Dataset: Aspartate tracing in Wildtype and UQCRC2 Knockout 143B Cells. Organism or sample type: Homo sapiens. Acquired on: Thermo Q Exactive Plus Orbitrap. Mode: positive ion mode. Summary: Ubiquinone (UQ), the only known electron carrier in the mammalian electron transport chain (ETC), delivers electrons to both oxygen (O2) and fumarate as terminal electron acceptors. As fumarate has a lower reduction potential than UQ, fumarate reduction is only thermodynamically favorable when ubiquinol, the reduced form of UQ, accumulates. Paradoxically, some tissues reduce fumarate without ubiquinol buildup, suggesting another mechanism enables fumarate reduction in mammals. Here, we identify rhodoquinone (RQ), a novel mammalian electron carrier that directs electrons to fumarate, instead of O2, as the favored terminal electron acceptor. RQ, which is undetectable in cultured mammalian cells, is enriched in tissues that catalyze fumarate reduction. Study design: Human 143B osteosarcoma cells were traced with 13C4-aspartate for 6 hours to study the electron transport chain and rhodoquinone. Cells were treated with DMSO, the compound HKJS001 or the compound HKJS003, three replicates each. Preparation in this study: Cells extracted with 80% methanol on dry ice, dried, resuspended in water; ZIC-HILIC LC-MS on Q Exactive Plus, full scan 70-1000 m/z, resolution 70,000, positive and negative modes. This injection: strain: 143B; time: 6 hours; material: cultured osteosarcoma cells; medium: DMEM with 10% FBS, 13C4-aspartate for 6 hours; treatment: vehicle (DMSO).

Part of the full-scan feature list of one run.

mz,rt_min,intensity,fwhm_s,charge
130.159,12.65,2.9e6,20,-
130.086,12.67,2.2e6,22,1
84.081,12.67,1.1e6,9,1
246.181,12.67,6.3e5,20,1
74.097,12.70,9.8e6,7,-
137.071,12.70,1.5e6,6,-
147.113,12.74,3.2e6,22,1
88.022,12.87,7.0e5,100,-
322.076,12.89,1.6e6,15,1
344.058,12.89,7.7e5,15,1
367.134,12.89,2.9e5,13,-
90.092,12.96,7.8e5,10,-
74.097,12.99,1.2e7,13,-
184.073,12.99,3.6e6,6,1
130.159,12.99,3.2e6,16,-
100.112,12.99,2.3e6,95,-
113.108,12.99,2.0e6,39,-
147.076,12.99,2.0e6,6,-
130.050,12.99,1.8e6,6,-
118.086,12.99,1.3e6,95,-
84.045,12.99,4.5e5,6,-
148.060,12.99,4.0e5,6,-
88.076,13.06,1.2e7,10,1
131.086,13.08,9.4e5,121,-
74.097,13.11,1.0e7,6,-
113.108,13.13,2.0e6,19,-
123.040,13.16,1.3e6,7,1
118.086,13.16,1.1e6,6,-
137.071,13.20,3.8e7,19,1
88.076,13.23,1.2e7,26,-
74.097,13.23,1.2e7,16,-
171.149,13.23,8.5e6,90,-
175.119,13.25,1.1e7,25,1
123.055,13.25,4.2e6,57,-
130.159,13.25,3.2e6,7,-
138.068,13.25,3.2e5,33,-
94.065,13.25,3.1e5,38,-
137.065,13.25,3.1e5,20,-
123.040,13.35,1.4e6,14,-
123.040,13.47,1.3e6,6,-
